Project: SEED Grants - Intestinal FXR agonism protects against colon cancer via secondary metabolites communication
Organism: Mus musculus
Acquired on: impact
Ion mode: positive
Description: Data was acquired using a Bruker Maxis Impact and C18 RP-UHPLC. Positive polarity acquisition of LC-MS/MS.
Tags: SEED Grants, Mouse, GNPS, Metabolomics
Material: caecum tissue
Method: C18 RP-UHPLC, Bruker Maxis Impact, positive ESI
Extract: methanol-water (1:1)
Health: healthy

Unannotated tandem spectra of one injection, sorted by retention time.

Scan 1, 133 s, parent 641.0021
125.9878 [12]
158.1486 [19]
254.9672 [13]
258.9774 [12]
269.9766 [13]
340.8111 [12]
358.0545 [12]
366.4416 [19]
370.4217 [12]
377.1571 [14]
393.9785 [22]
404.6619 [19]
448.9874 [12]
455.5434 [13]
471.9323 [13]
489.1939 [12]
494.4799 [15]
509.0508 [12]
520.0104 [13]
525.7308 [12]
537.9968 [14]
564.9618 [13]
572.0314 [20]
582.0133 [31]
602.0175 [100]
603.0219 [50]
619.9641 [19]

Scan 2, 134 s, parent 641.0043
173.0773 [18]
243.1450 [17]
271.9388 [20]
295.9478 [16]
310.9979 [16]
326.9605 [16]
331.9492 [17]
351.0342 [18]
364.9685 [17]
384.4075 [24]
399.9537 [17]
421.0453 [18]
424.9197 [18]
429.1226 [18]
450.7263 [19]
472.9799 [18]
491.9400 [17]
497.4249 [17]
497.9045 [18]
505.8921 [26]
516.9213 [19]
521.1210 [16]
581.9756 [17]
582.0209 [30]
602.0236 [100]
605.0956 [16]

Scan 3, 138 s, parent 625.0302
287.9480 [1]
289.9442 [1]
331.9537 [2]
351.9568 [1]
393.9698 [4]
413.9763 [2]
415.9743 [2]
455.9883 [3]
457.9843 [1]
475.9938 [4]
477.9900 [6]
478.9937 [1]
540.0060 [14]
541.0090 [3]
558.0165 [4]
559.0234 [1]
622.0287 [100]
623.0322 [33]

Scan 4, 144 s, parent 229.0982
107.0473 [3]
115.0538 [5]
116.0407 [3]
119.0868 [3]
120.0841 [3]
134.9418 [4]
140.1418 [3]
142.0632 [4]
144.0818 [3]
156.8910 [3]
166.0624 [3]
168.0696 [6]
173.9844 [3]
182.0885 [3]
183.0912 [100]
184.0934 [14]
185.1014 [3]
186.9357 [3]
187.9804 [3]
195.8742 [4]
229.0968 [12]

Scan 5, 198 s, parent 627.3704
112.1179 [6]
129.1012 [11]
169.1344 [22]
198.1337 [6]
211.0616 [6]
211.1502 [9]
216.0955 [7]
217.0770 [9]
229.1142 [9]
231.1254 [10]
240.1347 [6]
260.1025 [6]
284.1604 [9]
286.1775 [16]
286.2154 [7]
312.1542 [10]
313.1624 [11]
337.1805 [8]
378.1060 [7]
384.0399 [6]
397.4859 [6]
401.2025 [11]
480.0075 [9]
501.1694 [7]
510.3354 [6]
542.0106 [23]
624.0326 [100]
625.0442 [31]

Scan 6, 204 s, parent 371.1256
95.0627 [11]
96.0542 [6]
106.0670 [20]
136.0705 [8]
148.0761 [33]
155.0802 [7]
155.1171 [6]
156.0941 [7]
166.0867 [100]
167.0930 [10]
168.1027 [20]
179.0771 [6]
181.1350 [8]
182.1382 [6]
198.1147 [7]
200.0333 [10]
228.1329 [7]
229.0799 [11]
232.0067 [7]
237.0655 [6]
245.0858 [7]
247.9399 [7]
249.0927 [7]
251.1533 [7]
270.9930 [7]
294.9477 [8]
309.7125 [8]
329.0824 [7]

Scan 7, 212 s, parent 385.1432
120.0805 [2]
121.0887 [3]
124.0757 [15]
134.0958 [2]
138.0912 [3]
143.0852 [1]
163.0893 [1]
179.0942 [2]
180.1017 [100]
181.1038 [13]
182.1123 [2]
260.0611 [2]
303.1707 [4]
304.1717 [1]

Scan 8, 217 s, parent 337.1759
120.0818 [6]
124.0735 [5]
129.0710 [5]
136.0748 [75]
137.0745 [7]
142.0774 [5]
145.1030 [6]
153.1073 [5]
164.0702 [100]
165.0721 [13]
166.0817 [9]
170.0619 [5]
175.0764 [6]
182.0798 [8]
183.0640 [7]
190.0545 [4]
191.1161 [10]
196.9894 [6]
198.0939 [5]
199.1213 [5]
200.1254 [5]
208.0834 [5]
210.1352 [6]
213.0098 [5]
223.1458 [4]
231.0853 [4]
279.1331 [6]
321.2181 [10]

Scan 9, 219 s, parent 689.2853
116.0756 [5]
131.0046 [5]
180.1064 [5]
260.0568 [3]
343.1643 [58]
344.1709 [100]
345.1765 [15]
346.1770 [5]
440.2168 [8]
464.2126 [6]
465.2214 [4]
466.2314 [12]
467.2398 [4]
468.2463 [12]
469.2567 [26]
470.2581 [9]
471.2693 [4]
564.2014 [13]
565.2041 [7]
565.3015 [27]
566.3042 [10]
574.2375 [3]
589.3101 [4]
591.3174 [42]
592.3185 [20]
593.3318 [6]
622.0279 [8]
689.2831 [91]

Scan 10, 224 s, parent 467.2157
97.0711 [6]
110.0753 [8]
126.0591 [6]
136.0747 [9]
148.0248 [8]
163.1107 [6]
172.1173 [6]
178.0900 [6]
188.1819 [7]
215.1383 [9]
233.0631 [8]
251.1814 [6]
259.1559 [7]
266.0757 [8]
272.9142 [8]
277.1534 [6]
303.0873 [6]
316.1386 [8]
326.6515 [8]
332.8918 [6]
335.2340 [6]
346.1458 [8]
347.1709 [6]
347.2222 [8]
354.2427 [8]
407.1284 [9]
452.1845 [8]
467.2116 [100]

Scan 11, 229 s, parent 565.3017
125.0814 [1]
159.1119 [1]
164.0682 [1]
180.1013 [2]
181.1096 [1]
261.1218 [1]
271.1419 [3]
272.1487 [1]
273.1231 [3]
283.1472 [1]
285.1199 [1]
285.1576 [3]
329.1449 [1]
333.0651 [2]
343.1653 [81]
344.1723 [100]
345.1760 [19]
346.1780 [4]
438.1966 [1]
439.2149 [1]
440.2205 [18]
441.2249 [14]
442.2232 [4]
443.2407 [1]
468.2480 [6]
469.2531 [8]
470.2625 [2]
565.3006 [37]

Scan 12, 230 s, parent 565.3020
86.1014 [2]
124.0827 [2]
180.1018 [4]
189.0359 [2]
203.0766 [2]
271.1425 [7]
272.1532 [4]
273.1164 [2]
285.1625 [3]
311.1028 [2]
325.1573 [3]
343.1642 [78]
344.1097 [2]
344.1731 [100]
345.1754 [26]
346.1847 [3]
351.0347 [2]
385.0487 [2]
397.2161 [2]
440.2179 [10]
441.2262 [16]
442.2238 [7]
443.2325 [2]
447.1527 [2]
468.2487 [9]
469.2591 [4]
470.2569 [2]
565.2997 [32]

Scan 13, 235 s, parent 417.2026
124.0752 [9]
148.0771 [8]
180.1007 [79]
181.1081 [11]
183.1201 [12]
186.1168 [9]
192.1040 [18]
204.1034 [13]
206.1158 [22]
209.1341 [13]
216.0979 [12]
218.0856 [13]
221.0725 [9]
228.1205 [9]
230.0952 [8]
230.1191 [10]
232.0943 [8]
244.1008 [11]
273.1255 [11]
274.1064 [49]
275.1055 [20]
276.1544 [9]
290.1049 [21]
290.1868 [9]
291.1051 [18]
292.1172 [100]
293.1240 [22]
313.1127 [9]

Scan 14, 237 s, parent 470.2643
110.0753 [7]
149.1336 [6]
152.0694 [6]
162.0908 [5]
166.0719 [5]
167.0934 [7]
177.1342 [5]
180.1053 [15]
183.1063 [11]
183.1476 [10]
197.1304 [6]
207.0381 [5]
223.1579 [5]
251.0313 [5]
255.0718 [5]
273.1622 [6]
304.1869 [7]
305.1661 [6]
313.1519 [5]
343.1849 [5]
343.2413 [5]
344.1704 [18]
345.1806 [100]
346.1896 [20]
350.1922 [7]
353.2435 [9]
408.2354 [6]
470.2618 [37]

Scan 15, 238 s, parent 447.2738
85.0386 [5]
145.0497 [7]
159.0860 [6]
161.1320 [5]
165.0531 [9]
180.0516 [5]
180.1008 [12]
189.0929 [5]
200.0860 [5]
205.1084 [6]
216.0971 [5]
221.0458 [5]
225.1085 [5]
227.1204 [6]
239.1172 [8]
252.1840 [5]
255.0565 [5]
263.1795 [7]
282.2356 [5]
283.0672 [6]
293.2384 [5]
349.2473 [6]
353.2488 [5]
429.2602 [16]
430.2279 [7]
431.2609 [6]
445.2592 [28]
447.2724 [100]

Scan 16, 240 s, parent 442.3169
93.0751 [7]
131.0825 [6]
149.0925 [6]
157.1024 [8]
171.1191 [6]
177.0579 [6]
197.1318 [10]
199.1500 [5]
199.1777 [5]
209.1348 [7]
211.1472 [8]
215.1390 [100]
216.1423 [9]
229.1618 [5]
251.1827 [6]
252.1880 [8]
267.1768 [8]
269.1925 [8]
287.1904 [5]
315.1731 [5]
335.2367 [10]
351.2303 [6]
353.2461 [21]
354.2498 [7]
369.2459 [13]
371.2601 [18]
388.2483 [6]
389.2644 [10]

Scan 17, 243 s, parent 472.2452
110.0734 [2]
120.0786 [1]
124.0755 [6]
138.0893 [3]
168.0664 [7]
178.0871 [1]
179.0928 [2]
180.1015 [100]
181.1057 [11]
183.1040 [1]
232.1003 [1]
246.1117 [1]
271.1381 [1]
303.1693 [20]
304.1734 [3]
347.1600 [20]
348.1636 [4]
472.2423 [1]

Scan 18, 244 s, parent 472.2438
121.0649 [4]
124.0777 [5]
131.0844 [3]
140.0731 [4]
152.0428 [4]
168.0630 [6]
169.0728 [4]
180.1013 [100]
181.1022 [5]
183.1018 [25]
184.1095 [4]
185.0650 [4]
211.0282 [3]
225.0734 [4]
257.1134 [4]
262.0583 [4]
274.1248 [4]
277.1224 [3]
303.1696 [21]
306.0694 [3]
331.1192 [3]
341.1604 [4]
345.1451 [4]
347.1645 [31]
348.1624 [7]
431.2478 [3]
433.2907 [4]
472.2509 [4]

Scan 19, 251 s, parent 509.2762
108.0818 [2]
126.0920 [3]
138.0918 [1]
144.0811 [49]
145.0842 [6]
150.0923 [2]
156.0811 [1]
168.1013 [12]
171.0926 [3]
180.1022 [100]
181.1046 [9]
182.1060 [1]
217.0964 [12]
218.0978 [2]
275.1748 [2]
293.1853 [4]
305.1868 [2]
367.1606 [2]
507.3323 [2]

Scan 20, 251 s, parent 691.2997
166.0847 [12]
180.1031 [84]
181.1043 [20]
275.1328 [15]
279.1239 [4]
287.1054 [6]
291.1718 [8]
297.1284 [6]
301.1546 [12]
305.1913 [7]
324.1116 [5]
325.3065 [4]
327.1159 [4]
327.1727 [13]
345.1841 [8]
353.1508 [5]
385.1669 [6]
399.1223 [100]
400.1308 [14]
403.1459 [6]
408.2107 [4]
419.2430 [4]
470.2609 [62]
471.2677 [15]
472.2791 [8]
565.2516 [5]
578.2413 [4]
622.0326 [10]

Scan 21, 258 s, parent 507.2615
131.0696 [9]
144.0798 [7]
154.0649 [29]
166.0793 [7]
171.0918 [68]
171.1198 [8]
180.1018 [27]
203.0802 [22]
204.0823 [10]
211.1358 [7]
235.1248 [34]
248.1295 [8]
249.1409 [20]
293.1261 [8]
299.0555 [12]
303.1802 [9]
307.1448 [100]
308.1506 [72]
309.1570 [45]
310.1534 [8]
319.1381 [8]
365.1519 [13]
373.2109 [7]
382.1769 [44]
433.2289 [19]
434.2438 [11]
489.3316 [7]
507.2548 [15]

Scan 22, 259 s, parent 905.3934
104.0564 [3]
131.0543 [3]
132.0826 [2]
182.0848 [3]
189.1067 [2]
215.1389 [3]
255.1021 [2]
269.1096 [2]
298.1235 [3]
301.1037 [2]
402.2752 [2]
403.2354 [2]
420.2012 [3]
432.2347 [2]
464.3104 [2]
494.2708 [4]
547.2084 [2]
565.0275 [2]
625.7089 [2]
641.8083 [2]
679.5372 [2]
727.7823 [2]
786.4671 [2]
867.4993 [2]
886.5308 [2]
903.3751 [8]
903.6775 [2]
905.3918 [100]

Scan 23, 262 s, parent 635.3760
109.1121 [5]
136.0767 [6]
150.0198 [6]
178.1294 [6]
183.1571 [6]
214.1269 [5]
235.1430 [8]
252.1055 [5]
261.0729 [5]
282.0746 [6]
287.1379 [7]
291.0614 [8]
303.1719 [5]
315.2137 [5]
323.0907 [8]
325.1125 [7]
329.1838 [100]
330.1844 [38]
343.1593 [13]
348.1892 [7]
362.1954 [9]
399.0816 [6]
405.9594 [6]
428.1695 [6]
461.6753 [6]
462.2203 [5]
467.2417 [8]
476.2596 [6]

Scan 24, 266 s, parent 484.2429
152.0730 [12]
157.1028 [4]
166.0859 [8]
180.1025 [11]
181.1999 [4]
194.0801 [6]
197.1185 [14]
199.1546 [4]
226.1622 [5]
243.1734 [5]
257.2012 [4]
271.1442 [14]
272.1518 [5]
273.2181 [5]
299.1389 [10]
302.1379 [5]
327.2310 [5]
330.1563 [5]
331.1632 [37]
332.1674 [12]
359.1602 [100]
360.1605 [10]
369.2467 [4]
437.2219 [6]
455.2279 [4]
465.2156 [12]
465.3361 [6]
481.2578 [4]

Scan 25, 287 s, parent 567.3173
124.0788 [3]
135.1179 [1]
165.1375 [2]
166.0845 [1]
179.0946 [2]
180.1015 [100]
181.1059 [12]
182.1083 [1]
193.0845 [2]
275.1391 [16]
276.1450 [1]
277.1500 [2]
295.1304 [2]
303.1711 [18]
304.1750 [7]
343.1648 [3]
344.1773 [1]
345.1802 [8]
346.1764 [1]
432.0850 [2]
442.2383 [6]
452.7614 [1]
470.2621 [6]
471.2766 [1]
511.2639 [1]
547.2162 [1]
565.3245 [1]
565.3676 [1]

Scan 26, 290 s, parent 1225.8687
159.1181 [1]
313.2165 [1]
319.2430 [1]
337.2513 [6]
338.2551 [2]
343.2610 [2]
345.2769 [2]
355.2628 [80]
356.2663 [21]
357.2684 [3]
373.2730 [100]
374.2769 [25]
375.2777 [3]
391.2847 [16]
392.2857 [5]
409.2939 [3]
410.2964 [1]
817.5807 [4]
818.5831 [2]

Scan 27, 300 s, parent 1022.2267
129.1004 [2]
136.0759 [2]
159.1170 [4]
201.1255 [2]
245.1497 [2]
273.2198 [2]
301.1618 [2]
319.2388 [2]
337.2523 [11]
338.2517 [4]
343.2670 [4]
355.2617 [70]
356.2671 [22]
357.2739 [4]
373.2728 [100]
374.2760 [26]
375.2766 [6]
391.2831 [59]
392.2859 [11]
393.2898 [2]
403.2114 [4]
408.2207 [2]
445.2209 [2]
615.2746 [2]
632.4129 [2]
659.9839 [2]
817.5734 [2]
818.5898 [3]

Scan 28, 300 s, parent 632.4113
115.0769 [5]
159.1130 [6]
161.1283 [9]
193.1232 [6]
207.1365 [6]
241.1947 [6]
255.2059 [6]
337.2522 [8]
345.1405 [6]
355.2631 [76]
356.2628 [20]
373.2739 [15]
391.2856 [6]
392.2487 [5]
410.2602 [7]
411.2249 [10]
419.2605 [6]
429.2323 [21]
430.2344 [15]
446.2769 [7]
447.2397 [56]
448.2448 [11]
465.2548 [25]
466.2630 [9]
483.2589 [10]
614.4157 [6]
622.0184 [7]
632.4106 [100]

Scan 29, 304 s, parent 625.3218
331.9530 [2]
393.9704 [2]
413.9768 [2]
415.9747 [2]
455.9860 [3]
457.9807 [1]
475.9937 [4]
477.9886 [6]
478.9891 [1]
540.0067 [12]
541.0088 [3]
558.0155 [4]
559.0164 [2]
622.0284 [100]
623.0319 [32]

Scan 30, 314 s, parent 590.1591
124.0767 [1]
126.0905 [1]
141.0783 [1]
180.1022 [26]
181.1031 [1]
199.1486 [1]
303.1723 [11]
309.1020 [1]
343.1673 [3]
344.1713 [1]
411.4937 [1]
426.1154 [1]
436.2192 [1]
442.8527 [1]
468.2505 [3]
472.1339 [3]
517.1273 [1]
525.2531 [1]
529.1420 [2]
530.1498 [2]
531.1484 [41]
531.2161 [2]
532.1517 [18]
533.1483 [2]
548.2347 [1]
587.2561 [1]
588.1682 [7]
590.1607 [100]

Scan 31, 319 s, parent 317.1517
105.0415 [8]
106.0378 [6]
120.0811 [11]
121.0887 [10]
124.0748 [11]
133.9643 [7]
138.0927 [11]
149.0599 [10]
162.0893 [7]
178.0526 [12]
180.1025 [100]
181.1070 [21]
187.0124 [6]
189.1333 [7]
192.0288 [6]
198.0849 [9]
204.0329 [23]
205.1327 [6]
206.0476 [16]
222.0477 [8]
224.0577 [14]
240.0575 [38]
241.0759 [7]
242.0687 [20]
245.1371 [6]
255.2171 [6]
258.0660 [25]
288.1095 [7]

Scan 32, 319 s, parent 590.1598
124.0764 [4]
164.0698 [2]
180.1017 [100]
181.1048 [2]
303.1706 [53]
304.1713 [2]
343.1661 [14]
344.1725 [9]
468.2494 [11]
472.1303 [1]
531.1504 [9]
532.1504 [3]
590.1594 [18]

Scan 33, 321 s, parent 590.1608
96.0814 [1]
120.0810 [1]
124.0761 [4]
164.0692 [1]
166.0857 [1]
180.1018 [100]
181.1024 [2]
289.1566 [1]
303.1700 [54]
304.1744 [1]
343.1632 [12]
344.1723 [7]
345.1772 [2]
468.2490 [12]
472.1332 [2]
531.1472 [14]
532.1474 [5]
590.1603 [23]

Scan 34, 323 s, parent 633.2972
180.1052 [20]
224.0540 [10]
259.1220 [9]
329.1169 [26]
331.1309 [41]
332.1401 [9]
341.1287 [15]
347.1300 [38]
349.1427 [70]
350.1488 [20]
361.1454 [20]
365.1341 [35]
366.1255 [9]
367.1523 [100]
368.1605 [28]
377.1336 [15]
401.1347 [10]
454.2008 [24]
456.2120 [23]
474.2264 [11]
508.2125 [15]
509.2174 [14]
510.2260 [57]
511.2361 [16]
631.3106 [10]
631.3870 [11]
631.4279 [9]
633.2956 [36]

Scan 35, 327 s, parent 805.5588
120.0821 [3]
136.0781 [4]
195.1417 [3]
223.9743 [2]
308.2286 [2]
357.2745 [2]
361.2412 [2]
399.2170 [2]
409.1600 [4]
410.1619 [8]
413.2676 [100]
413.4661 [2]
414.2699 [41]
415.2789 [34]
415.3328 [3]
416.2891 [3]
417.2165 [3]
419.2406 [2]
421.2593 [2]
429.2115 [3]
431.2786 [8]
449.2611 [2]
505.1878 [2]
513.9186 [2]
555.2544 [3]
594.2975 [2]
760.1414 [3]
775.3853 [2]

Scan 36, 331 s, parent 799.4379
240.1320 [1]
327.2670 [1]
355.2614 [7]
357.2756 [1]
373.2735 [4]
391.2854 [3]
405.2588 [2]
406.2724 [1]
409.1616 [100]
410.1645 [20]
411.1695 [2]
411.2528 [9]
412.2504 [2]
413.2660 [27]
414.2715 [3]
421.1968 [1]
429.2096 [1]
797.2762 [2]

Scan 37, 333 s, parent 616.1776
111.0804 [2]
116.0724 [2]
157.1348 [2]
175.1289 [3]
177.0972 [1]
186.9805 [1]
289.2084 [2]
375.2126 [2]
395.2375 [1]
414.9577 [2]
457.3449 [2]
476.1790 [1]
498.1490 [4]
500.2269 [1]
527.1857 [2]
539.3679 [1]
541.2870 [2]
555.1575 [3]
556.1636 [2]
557.0652 [1]
557.1611 [38]
557.2462 [2]
558.1669 [12]
559.1714 [2]
599.3213 [2]
614.1843 [4]
614.3994 [1]
616.1757 [100]

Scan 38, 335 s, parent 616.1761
107.0510 [1]
110.0789 [1]
117.0963 [1]
133.1031 [1]
135.0799 [1]
147.1160 [1]
203.0529 [1]
204.0255 [1]
277.2124 [1]
318.1430 [1]
333.2004 [1]
377.0274 [1]
395.1105 [1]
447.2276 [1]
461.2041 [1]
498.1565 [2]
540.0037 [1]
540.7527 [1]
543.1442 [2]
555.1674 [2]
556.1749 [2]
557.1633 [52]
558.1653 [16]
559.1711 [4]
589.3120 [1]
614.1806 [9]
614.3312 [1]
616.1755 [100]

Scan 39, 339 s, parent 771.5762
115.0896 [9]
153.0889 [9]
215.1730 [9]
309.2572 [44]
310.2629 [18]
319.2432 [10]
337.2508 [21]
338.2587 [17]
339.2680 [11]
343.2614 [83]
344.2691 [19]
355.2625 [100]
356.2695 [20]
357.2737 [30]
358.2868 [14]
361.2659 [10]
373.2730 [97]
374.2777 [40]
375.2771 [11]
377.2296 [9]
379.2451 [38]
381.2682 [18]
382.2509 [12]
383.2322 [10]
391.2838 [28]
392.2852 [28]
413.2654 [8]
414.2722 [10]

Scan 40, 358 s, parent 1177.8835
339.2675 [6]
340.2712 [2]
357.2782 [100]
358.2815 [26]
359.2850 [3]
375.2887 [17]
376.2921 [4]
393.2987 [2]
767.5806 [3]
768.5831 [1]
785.5910 [14]
786.5939 [7]
787.5970 [2]

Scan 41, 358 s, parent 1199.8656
413.2660 [3]
415.2811 [100]
416.2846 [25]
417.2874 [3]
433.2919 [25]
434.2951 [6]
807.5728 [19]
808.5768 [10]
809.5778 [3]

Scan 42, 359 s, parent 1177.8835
339.2677 [6]
340.2714 [1]
357.2782 [100]
358.2816 [25]
359.2849 [3]
375.2887 [16]
376.2919 [4]
393.2990 [2]
767.5807 [2]
768.5841 [1]
785.5905 [13]
786.5943 [6]
787.5969 [2]

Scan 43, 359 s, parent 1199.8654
413.2656 [4]
414.2694 [1]
415.2811 [100]
416.2847 [24]
417.2877 [3]
433.2916 [25]
434.2948 [6]
807.5729 [18]
808.5765 [9]
809.5812 [2]

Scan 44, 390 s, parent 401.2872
76.9357 [1]
85.1047 [1]
115.9556 [1]
131.9729 [1]
133.9702 [2]
173.1019 [1]
185.1330 [2]
192.0016 [1]
195.1391 [1]
213.1640 [1]
241.0184 [1]
241.0780 [1]
245.9349 [2]
247.9333 [2]
253.1295 [1]
290.0124 [1]
296.2937 [44]
297.2985 [10]
298.3058 [2]
309.9708 [1]
312.9998 [1]
313.2053 [1]
314.9785 [1]
331.2084 [1]
349.0118 [1]
397.9591 [1]
399.3395 [1]
401.2881 [100]

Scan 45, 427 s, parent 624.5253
323.2552 [97]
324.2581 [23]
325.2615 [3]
331.9530 [2]
351.9601 [1]
393.9704 [3]
413.9777 [2]
415.9693 [2]
455.9871 [3]
475.9947 [3]
477.9892 [5]
540.0069 [12]
541.0096 [1]
558.0153 [4]
622.0290 [100]

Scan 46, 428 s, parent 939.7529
339.2210 [11]
340.2234 [2]
357.2308 [31]
358.2341 [7]
375.2419 [33]
376.2441 [6]
637.4711 [1]
639.4865 [100]
640.4892 [40]
641.4929 [6]
642.4907 [1]

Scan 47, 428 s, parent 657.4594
170.9976 [10]
185.0132 [11]
189.0058 [18]
191.0005 [11]
199.0276 [12]
203.0213 [23]
213.0440 [6]
215.0585 [19]
271.0821 [23]
285.1054 [7]
289.0964 [23]
299.1150 [34]
301.1147 [6]
335.1631 [9]
337.1765 [39]
338.1877 [7]
339.1805 [44]
340.1863 [9]
354.1943 [11]
355.1919 [100]
356.1948 [24]
357.1944 [25]
358.1998 [6]
359.1904 [12]
373.1873 [12]
375.2057 [7]
655.4636 [8]
657.4503 [6]

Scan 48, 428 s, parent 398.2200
131.0006 [24]
149.0117 [24]
155.0154 [22]
157.0166 [39]
161.0107 [38]
165.0203 [17]
166.9999 [18]
167.0361 [19]
170.9951 [52]
171.0267 [19]
174.9904 [66]
176.9876 [25]
185.0115 [94]
189.0056 [83]
191.0030 [34]
195.0618 [21]
199.0238 [56]
203.0202 [58]
213.0395 [17]
215.0547 [40]
217.0486 [21]
284.0897 [17]
335.1648 [60]
337.1847 [42]
339.2177 [30]
353.1772 [39]
355.1923 [100]
357.2334 [23]

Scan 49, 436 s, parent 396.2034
116.9847 [22]
145.0173 [19]
158.9948 [30]
169.0159 [21]
169.0522 [19]
173.0111 [53]
174.9907 [22]
177.0059 [35]
179.0010 [25]
185.0126 [23]
185.0514 [21]
187.0252 [34]
189.0077 [38]
189.0426 [23]
191.0189 [21]
193.0177 [19]
201.0413 [44]
203.0216 [35]
213.0411 [24]
215.0585 [100]
217.0530 [33]
271.0823 [26]
284.0925 [79]
286.0847 [27]
289.0955 [27]
297.0994 [29]
351.1596 [24]
371.1859 [100]

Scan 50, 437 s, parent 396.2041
167.0391 [15]
169.0523 [21]
171.0017 [16]
173.0077 [29]
174.9922 [22]
177.0053 [23]
185.0094 [25]
187.0273 [48]
189.0060 [51]
197.0464 [15]
199.0235 [19]
201.0373 [25]
203.0209 [42]
215.0563 [100]
216.0604 [32]
217.0557 [24]
271.0851 [19]
284.0908 [53]
286.0872 [26]
289.0931 [15]
291.0873 [17]
298.1077 [31]
353.1730 [26]
355.2166 [27]
369.1754 [18]
371.1862 [67]
372.1929 [16]
373.1873 [16]

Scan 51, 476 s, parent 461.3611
81.0728 [4]
109.0997 [7]
135.0801 [5]
136.0851 [4]
137.0947 [7]
149.0952 [12]
161.0956 [7]
163.1128 [7]
164.0795 [7]
165.0902 [100]
166.0945 [20]
177.0928 [25]
179.1060 [5]
189.0888 [4]
189.1284 [6]
191.1046 [23]
199.1133 [6]
203.1064 [10]
205.1211 [18]
206.1253 [10]
213.1314 [4]
219.1383 [7]
289.2188 [5]
413.3483 [4]
426.3460 [5]
427.3437 [5]
441.3334 [5]
459.2496 [5]
